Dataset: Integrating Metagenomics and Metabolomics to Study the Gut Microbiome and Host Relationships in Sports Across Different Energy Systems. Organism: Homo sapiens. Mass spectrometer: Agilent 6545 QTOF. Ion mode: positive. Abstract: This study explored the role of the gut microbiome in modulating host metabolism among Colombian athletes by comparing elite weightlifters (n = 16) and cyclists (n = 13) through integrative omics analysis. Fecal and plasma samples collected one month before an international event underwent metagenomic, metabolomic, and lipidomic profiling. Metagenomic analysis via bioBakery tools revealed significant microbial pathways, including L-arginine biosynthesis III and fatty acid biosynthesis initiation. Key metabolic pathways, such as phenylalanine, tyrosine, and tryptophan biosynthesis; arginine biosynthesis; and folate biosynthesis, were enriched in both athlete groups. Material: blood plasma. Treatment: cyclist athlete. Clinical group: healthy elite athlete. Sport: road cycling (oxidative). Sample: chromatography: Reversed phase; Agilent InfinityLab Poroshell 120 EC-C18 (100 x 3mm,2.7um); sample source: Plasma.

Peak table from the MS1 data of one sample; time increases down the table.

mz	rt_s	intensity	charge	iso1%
794.649	790	1.8e3	-	-
165.091	790	1.5e3	-	-
778.537	790	1.3e3	-	-
485.349	791	5.5e3	1	33
441.322	791	3.9e3	-	-
768.552	791	3.5e3	-	-
414.322	791	2.3e3	-	-
397.295	791	2.3e3	-	-
386.382	791	2.1e3	-	-
517.372	791	1.9e3	-	-
315.180	791	1.9e3	-	-
512.416	792	6.1e3	1	30
606.286	792	4.6e3	1	46
616.268	792	2.2e3	-	-
613.262	792	2.0e3	-	-
549.363	792	1.8e3	-	-
833.349	792	1.3e3	-	-
626.297	793	8.7e3	1	49
623.291	793	7.8e3	1	48
550.830	793	7.6e3	2	75
812.512	793	7.3e3	2	80
258.110	793	5.7e3	-	-
869.375	793	5.6e3	1	49
314.030	793	5.6e3	-	-
641.451	793	4.2e3	-	-
535.356	793	3.8e3	2	80
825.003	793	3.3e3	2	72
566.340	793	3.1e3	-	-
1091.701	793	2.9e3	1	82
592.348	793	2.8e3	1	51
864.478	793	1.8e3	-	-
811.367	793	1.4e3	-	-
60.987	793	1.4e3	-	-
124.999	794	8.0e3	-	-
580.292	794	6.4e3	1	59
619.294	794	5.9e3	1	37
543.344	794	5.9e3	-	-
1070.217	794	5.9e3	-	-
797.038	794	5.6e3	2	83
805.027	794	3.0e3	-	-
943.114	794	2.4e3	2	100
814.570	794	2.2e3	-	-
256.024	794	2.0e3	-	-
941.611	794	1.6e3	2	114
166.062	794	1.3e3	-	-
503.253	794	1.3e3	-	-
487.280	795	6.2e3	-	-
104.118	795	4.8e3	-	-
550.387	795	4.5e3	1	51
808.034	795	3.4e3	1	50
608.324	795	2.5e3	1	49
681.933	795	1.8e3	2	98
595.293	795	1.5e3	-	-
927.631	795	1.5e3	-	-
931.113	795	1.5e3	-	-
568.334	795	1.4e3	-	-
891.356	796	2.0e3	-	-
618.266	796	1.4e3	-	-
670.433	796	1.3e3	-	-
646.279	797	8.9e3	1	42
556.443	797	7.1e3	1	26
691.277	797	1.7e3	-	-
799.542	797	1.5e3	-	-
820.527	798	5.5e3	1	57
258.194	798	5.5e3	-	-
302.019	798	3.5e3	-	-
662.254	798	2.4e3	-	-
788.668	798	1.8e3	-	-
794.569	798	1.7e3	-	-
796.585	799	2.1e3	-	-
779.540	799	1.3e3	-	-
117.934	799	1.3e3	-	-
600.470	800	5.6e3	1	41
770.569	800	1.5e3	-	-
680.427	800	1.5e3	-	-
807.635	800	1.3e3	-	-
486.379	801	2.7e3	-	-
59.050	801	1.5e3	-	-
724.526	801	1.3e3	-	-
644.496	802	3.8e3	-	-
461.324	802	1.8e3	-	-
116.972	803	3.7e3	-	-
336.327	804	6.7e3	-	-
787.659	804	3.5e3	-	-
285.243	804	2.8e3	-	-
123.117	804	1.9e3	-	-
520.337	804	1.4e3	-	-
121.040	804	1.3e3	-	-
376.318	805	3.4e3	-	-
282.279	805	3.1e3	-	-
508.340	805	2.1e3	-	-
529.351	805	1.6e3	-	-
105.935	805	1.5e3	-	-
468.441	806	4.6e3	1	41
776.574	806	2.7e3	-	-
243.006	806	1.7e3	-	-
141.114	806	1.4e3	-	-
785.713	806	1.3e3	-	-
907.498	807	1.8e3	-	-
824.560	807	1.6e3	1	62
899.493	807	1.3e3	-	-
886.497	808	1.6e3	-	-
600.402	808	1.5e3	-	-
773.624	808	1.3e3	-	-
719.575	808	1.3e3	-	-
219.175	809	4.0e3	-	-
261.223	809	3.4e3	-	-
860.668	809	1.5e3	-	-
736.521	809	1.4e3	-	-
503.334	810	3.6e3	-	-
732.606	810	2.5e3	-	-
592.471	810	2.3e3	-	-
341.306	810	1.7e3	-	-
824.567	810	1.5e3	-	-
96.938	810	1.3e3	-	-
572.369	811	4.4e3	-	-
583.325	811	4.3e3	1	27
157.123	811	3.9e3	-	-
688.522	811	3.4e3	-	-
97.065	811	3.1e3	-	-
55.055	811	2.8e3	-	-
97.102	811	2.7e3	-	-
167.107	811	2.6e3	-	-
149.096	811	2.4e3	-	-
245.175	811	2.1e3	-	-
131.086	811	1.9e3	-	-
150.027	811	1.8e3	-	-
585.377	811	1.6e3	-	-
692.496	811	1.6e3	-	-
239.150	811	1.5e3	-	-
177.128	811	1.4e3	-	-
95.086	812	2.2e3	-	-
287.222	812	2.1e3	-	-
81.070	812	1.9e3	-	-
114.091	812	1.5e3	-	-
818.551	812	1.4e3	-	-
505.351	814	4.6e3	-	-
228.233	814	3.9e3	-	-
450.319	814	3.7e3	-	-
644.495	814	3.7e3	1	52
223.169	814	1.7e3	-	-
744.552	814	1.5e3	-	-
823.534	814	1.5e3	-	-
468.345	815	1.4e3	-	-
309.222	815	1.4e3	-	-
199.169	816	4.8e3	-	-
101.060	816	1.6e3	-	-
122.054	816	1.6e3	-	-
121.039	816	1.5e3	-	-
285.335	816	1.4e3	-	-
600.471	817	5.1e3	1	38
463.342	817	1.7e3	-	-
344.317	818	2.4e3	-	-
602.430	818	2.1e3	2	51
648.468	818	2.1e3	1	46
580.919	818	1.8e3	-	-
298.365	818	1.5e3	-	-
556.443	819	6.7e3	1	30
579.221	819	2.2e3	-	-
773.590	819	2.0e3	-	-
383.205	819	2.0e3	-	-
163.075	819	1.8e3	-	-
886.496	819	1.6e3	-	-
575.269	819	1.3e3	-	-
574.264	820	2.0e3	-	-
604.443	820	1.9e3	-	-
102.955	820	1.4e3	-	-
580.417	821	3.3e3	-	-
754.569	821	2.0e3	-	-
74.938	821	1.8e3	-	-
890.527	821	1.4e3	-	-
512.415	822	6.6e3	1	34
532.375	822	2.4e3	1	43
338.362	822	1.9e3	-	-
716.520	822	1.6e3	-	-
530.358	822	1.4e3	-	-
752.561	822	1.4e3	-	-
561.413	823	3.0e3	-	-
785.702	823	1.8e3	-	-
560.414	823	1.8e3	-	-
483.369	823	1.5e3	-	-
468.390	824	7.3e3	1	40
399.326	824	5.0e3	-	-
425.215	824	3.9e3	-	-
558.403	824	3.6e3	2	66
129.018	824	3.4e3	-	-
361.222	824	1.9e3	-	-
451.363	824	1.9e3	-	-
105.033	824	1.8e3	-	-
111.008	824	1.5e3	-	-
516.389	824	1.5e3	-	-
788.556	824	1.5e3	-	-
320.304	824	1.4e3	-	-
376.319	825	8.7e3	1	27
325.180	825	8.5e3	1	22
319.299	825	3.9e3	-	-
481.350	825	3.7e3	-	-
568.457	825	2.9e3	-	-
502.330	825	1.8e3	-	-
223.170	825	1.6e3	-	-
865.488	825	1.4e3	-	-
424.364	826	4.6e3	1	43
407.336	826	4.5e3	1	31
536.390	826	3.8e3	2	64
479.371	826	3.0e3	-	-
339.272	826	2.3e3	-	-
781.622	826	1.9e3	-	-
349.296	826	1.6e3	-	-
431.353	826	1.4e3	-	-
429.321	826	1.4e3	-	-
807.638	826	1.3e3	-	-
99.967	826	1.3e3	-	-
363.312	827	8.3e3	-	-
538.387	827	7.9e3	1	32
319.285	827	4.4e3	-	-
297.241	827	3.0e3	-	-
341.268	827	1.7e3	-	-
380.338	827	1.6e3	-	-
386.233	828	4.1e3	-	-
514.377	828	2.8e3	2	73
205.123	828	2.3e3	-	-
391.188	828	2.1e3	-	-
414.761	828	1.7e3	-	-
419.316	828	1.3e3	-	-
115.964	829	2.1e3	-	-
449.363	829	1.5e3	-	-
904.479	830	8.8e3	-	-
489.355	830	1.6e3	-	-
779.539	830	1.6e3	-	-
784.506	830	1.4e3	-	-
946.470	830	1.3e3	-	-
456.405	831	4.2e3	-	-
788.669	831	2.0e3	-	-
909.511	831	2.0e3	-	-
921.456	831	1.7e3	-	-
281.248	832	5.8e3	1	21
507.367	832	4.1e3	-	-
388.394	832	3.9e3	-	-
447.346	832	3.2e3	-	-
794.525	832	1.7e3	-	-
288.254	832	1.4e3	-	-
707.541	832	1.4e3	-	-
822.635	832	1.4e3	-	-
340.357	833	1.7e3	-	-
719.538	833	1.5e3	-	-
300.290	834	7.8e3	-	-
507.273	834	6.2e3	1	38
523.246	834	3.7e3	-	-
337.201	834	1.7e3	-	-
87.936	834	1.7e3	-	-
678.508	834	1.6e3	-	-
815.632	834	1.4e3	-	-
823.540	835	1.6e3	-	-
503.313	835	1.4e3	-	-
96.938	835	1.3e3	-	-
907.492	836	1.9e3	-	-
750.501	836	1.8e3	-	-
751.504	836	1.6e3	-	-
866.522	836	1.4e3	-	-
928.489	836	1.4e3	-	-
619.492	837	5.3e3	-	-
273.185	837	3.1e3	-	-
920.453	837	2.4e3	-	-
406.330	837	2.2e3	-	-
807.629	837	1.9e3	-	-
932.500	837	1.4e3	-	-
852.555	837	1.4e3	-	-
449.324	837	1.4e3	-	-
393.320	837	1.4e3	-	-
775.604	837	1.3e3	-	-
847.549	837	1.3e3	1	86
77.941	838	5.4e3	-	-
536.407	838	4.0e3	1	45
781.617	838	1.9e3	-	-
101.060	838	1.7e3	-	-
755.578	838	1.6e3	-	-
799.540	838	1.5e3	1	56
491.373	838	1.3e3	-	-
819.609	838	1.3e3	-	-
862.506	839	1.9e3	-	-
718.578	839	1.7e3	1	67
769.553	839	1.4e3	-	-
802.538	839	1.4e3	-	-
880.479	840	4.6e3	-	-
884.498	840	3.7e3	-	-
620.496	840	2.8e3	-	-
706.476	840	2.2e3	-	-
923.494	840	1.6e3	1	74
904.518	840	1.4e3	-	-
428.338	841	3.9e3	-	-
450.320	841	3.8e3	-	-
386.400	841	2.9e3	-	-
501.394	841	1.8e3	-	-
717.556	842	2.4e3	-	-
106.087	842	1.4e3	-	-
97.065	843	2.3e3	-	-
169.086	844	6.7e3	-	-
107.086	844	6.2e3	-	-
109.065	844	6.2e3	-	-
81.070	844	5.2e3	-	-
57.070	844	4.8e3	-	-
77.039	844	4.7e3	-	-
117.070	844	4.5e3	-	-
123.080	844	4.5e3	-	-
87.081	844	4.4e3	-	-
194.118	844	4.1e3	-	-
141.091	844	4.1e3	-	-
69.070	844	4.1e3	-	-
251.128	844	3.9e3	-	-
187.097	844	3.8e3	-	-
120.057	844	3.7e3	-	-
333.170	844	3.6e3	-	-
91.055	844	3.4e3	-	-
103.039	844	3.4e3	-	-
335.186	844	3.4e3	-	-
544.362	844	3.3e3	-	-
57.034	844	3.2e3	-	-
99.080	844	3.1e3	-	-
95.086	844	2.9e3	-	-
119.087	844	2.7e3	-	-
115.039	844	2.7e3	-	-
115.075	844	2.3e3	-	-
73.029	844	2.3e3	-	-
143.107	844	1.9e3	-	-
60.045	844	1.8e3	-	-
117.091	844	1.8e3	-	-
135.081	844	5.0e3	-	-
150.112	844	2.6e3	-	-
221.118	844	2.6e3	-	-
625.396	844	2.6e3	-	-
83.086	844	2.4e3	-	-
93.070	844	2.4e3	-	-
370.332	844	1.5e3	-	-
505.349	845	1.3e3	-	-
297.083	846	6.5e3	-	-
371.102	846	5.1e3	-	-
225.043	846	4.3e3	-	-
507.366	847	8.1e3	1	36
224.128	847	4.1e3	-	-
618.420	847	2.4e3	-	-
118.967	847	2.0e3	-	-
431.353	847	1.7e3	-	-
644.497	847	1.4e3	-	-
481.350	848	8.9e3	1	26
281.248	848	7.0e3	-	-
702.538	848	3.3e3	1	53
718.566	848	2.4e3	-	-
812.533	848	1.5e3	-	-
344.262	850	7.6e3	-	-
121.064	850	6.2e3	-	-
807.627	850	2.4e3	-	-
862.500	850	1.6e3	-	-
251.047	851	4.4e3	-	-
281.154	851	4.1e3	-	-
407.352	851	3.9e3	-	-
658.511	851	3.8e3	1	32
465.356	851	3.0e3	-	-
425.363	851	2.2e3	-	-
574.397	851	1.9e3	-	-
887.506	851	1.6e3	-	-
897.455	851	1.6e3	1	87
122.054	851	1.4e3	-	-
177.113	851	1.4e3	-	-
371.101	852	7.7e3	-	-
225.043	852	7.1e3	-	-
389.341	852	4.3e3	-	-
445.120	852	4.2e3	-	-
207.032	852	4.2e3	-	-
355.069	852	4.1e3	-	-
372.102	852	3.7e3	-	-
149.045	852	3.3e3	-	-
521.421	852	2.7e3	-	-
575.396	852	1.5e3	-	-
79.938	852	1.3e3	-	-
433.332	852	1.3e3	-	-
335.295	853	9.1e3	1	32
374.304	853	8.8e3	1	28
501.394	853	8.0e3	-	-
787.664	853	6.4e3	-	-
541.387	853	4.6e3	-	-
352.340	853	4.0e3	-	-
485.350	853	2.5e3	-	-
502.330	853	1.9e3	-	-
519.404	853	1.8e3	-	-
485.381	853	1.6e3	-	-
798.622	853	1.5e3	-	-
793.557	853	1.4e3	-	-
523.269	853	1.4e3	-	-
776.567	853	1.3e3	-	-
279.232	854	6.2e3	-	-
614.485	854	5.0e3	1	32
485.326	854	3.0e3	-	-
121.072	854	1.9e3	-	-
824.522	854	1.5e3	-	-
400.249	855	4.5e3	-	-
531.366	855	1.9e3	-	-
205.123	855	1.8e3	-	-
725.549	855	1.6e3	-	-
865.527	855	1.3e3	-	-
570.458	856	5.4e3	1	33
